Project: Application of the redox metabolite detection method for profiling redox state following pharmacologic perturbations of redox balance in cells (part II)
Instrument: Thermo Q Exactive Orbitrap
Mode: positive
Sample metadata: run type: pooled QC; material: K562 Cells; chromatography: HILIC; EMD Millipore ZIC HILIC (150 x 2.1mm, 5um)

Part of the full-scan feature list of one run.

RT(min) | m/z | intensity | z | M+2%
13.23 | 526.001 | 6.1e4 | - | -
13.23 | 137.065 | 5.5e4 | - | -
13.23 | 499.045 | 5.3e4 | - | -
13.23 | 150.026 | 5.2e4 | - | -
13.27 | 325.160 | 1.3e5 | - | -
13.27 | 152.056 | 9.5e4 | - | -
13.27 | 665.925 | 8.1e4 | - | -
13.27 | 448.362 | 4.8e4 | - | -
13.30 | 714.474 | 3.2e5 | - | -
13.30 | 659.978 | 2.1e5 | - | -
13.30 | 715.058 | 1.8e5 | - | -
13.30 | 612.693 | 1.3e5 | - | -
13.34 | 988.703 | 8.6e4 | - | -
13.34 | 218.984 | 7.0e4 | - | -
13.34 | 428.275 | 7.0e4 | - | -
13.34 | 141.091 | 4.9e4 | - | -
13.34 | 143.106 | 4.8e4 | - | -
13.34 | 217.950 | 4.8e4 | - | -
13.37 | 164.930 | 1.4e5 | - | -
13.37 | 137.076 | 7.3e4 | - | -
13.41 | 201.972 | 5.5e4 | - | -
13.45 | 714.808 | 5.9e5 | - | -
13.45 | 714.558 | 4.9e5 | - | -
13.45 | 714.390 | 2.0e5 | - | -
13.45 | 159.168 | 5.0e4 | - | -
13.45 | 207.174 | 4.8e4 | - | -
13.48 | 659.823 | 3.4e5 | - | -
13.48 | 779.426 | 2.7e5 | - | -
13.48 | 779.699 | 2.7e5 | - | -
13.48 | 255.097 | 9.6e4 | - | -
13.48 | 219.189 | 7.0e4 | - | -
13.48 | 387.017 | 5.1e4 | - | -
13.48 | 171.100 | 4.9e4 | - | -
13.52 | 714.975 | 3.4e5 | - | -
13.52 | 659.900 | 2.9e5 | - | -
13.52 | 779.791 | 2.0e5 | - | -
13.52 | 137.065 | 2.0e5 | - | -
13.52 | 189.134 | 1.7e5 | - | -
13.52 | 147.106 | 1.7e5 | - | -
13.52 | 857.365 | 1.4e5 | - | -
13.52 | 413.164 | 9.9e4 | - | -
13.52 | 289.040 | 9.2e4 | - | -
13.52 | 670.102 | 8.7e4 | - | -
13.52 | 251.135 | 8.4e4 | - | -
13.52 | 231.069 | 8.2e4 | - | -
13.52 | 387.029 | 7.5e4 | - | -
13.52 | 715.225 | 6.8e4 | - | -
13.52 | 191.102 | 6.7e4 | - | -
13.52 | 692.069 | 6.6e4 | - | -
13.52 | 137.113 | 4.8e4 | - | -
13.52 | 85.084 | 4.7e4 | - | -
13.56 | 191.076 | 7.3e5 | - | -
13.56 | 714.641 | 6.9e5 | - | -
13.56 | 714.725 | 6.1e5 | - | -
13.56 | 355.154 | 5.5e5 | - | -
13.56 | 659.746 | 2.9e5 | - | -
13.56 | 289.053 | 2.4e5 | - | -
13.56 | 659.670 | 2.3e5 | - | -
13.56 | 147.107 | 1.9e5 | - | -
13.56 | 779.880 | 1.7e5 | - | -
13.56 | 147.118 | 1.7e5 | - | -
13.56 | 293.217 | 1.7e5 | - | -
13.56 | 399.144 | 1.6e5 | - | -
13.56 | 138.068 | 1.5e5 | - | -
13.56 | 209.074 | 1.5e5 | - | -
13.56 | 315.187 | 1.4e5 | - | -
13.56 | 612.766 | 1.3e5 | - | -
13.56 | 311.035 | 1.1e5 | - | -
13.56 | 128.070 | 1.1e5 | - | -
13.56 | 130.091 | 1.0e5 | - | -
13.56 | 612.620 | 9.2e4 | - | -
13.56 | 509.090 | 9.1e4 | - | -
13.56 | 225.052 | 9.0e4 | - | -
13.56 | 331.164 | 8.7e4 | - | -
13.56 | 359.163 | 8.6e4 | - | -
13.56 | 435.145 | 7.1e4 | - | -
13.56 | 463.146 | 5.6e4 | - | -
13.56 | 177.109 | 4.8e4 | - | -
13.59 | 129.102 | 7.8e5 | - | -
13.59 | 218.186 | 5.7e5 | - | -
13.59 | 137.076 | 2.0e5 | - | -
13.59 | 226.086 | 1.6e5 | - | -
13.59 | 212.105 | 1.2e5 | - | -
13.59 | 337.169 | 9.4e4 | - | -
13.59 | 612.550 | 7.8e4 | - | -
13.59 | 372.100 | 7.6e4 | - | -
13.59 | 283.036 | 6.7e4 | - | -
13.59 | 143.106 | 6.0e4 | - | -
13.59 | 185.069 | 5.6e4 | - | -
13.59 | 265.179 | 5.3e4 | - | -
13.59 | 204.170 | 5.2e4 | - | -
13.63 | 155.127 | 1.0e6 | - | -
13.63 | 84.081 | 7.7e5 | - | -
13.63 | 714.892 | 4.6e5 | - | -
13.63 | 779.517 | 3.2e5 | - | -
13.63 | 147.119 | 2.1e5 | - | -
13.63 | 148.110 | 2.1e5 | - | -
13.63 | 857.467 | 1.9e5 | - | -
13.63 | 210.108 | 1.6e5 | - | -
13.63 | 130.091 | 1.2e5 | - | -
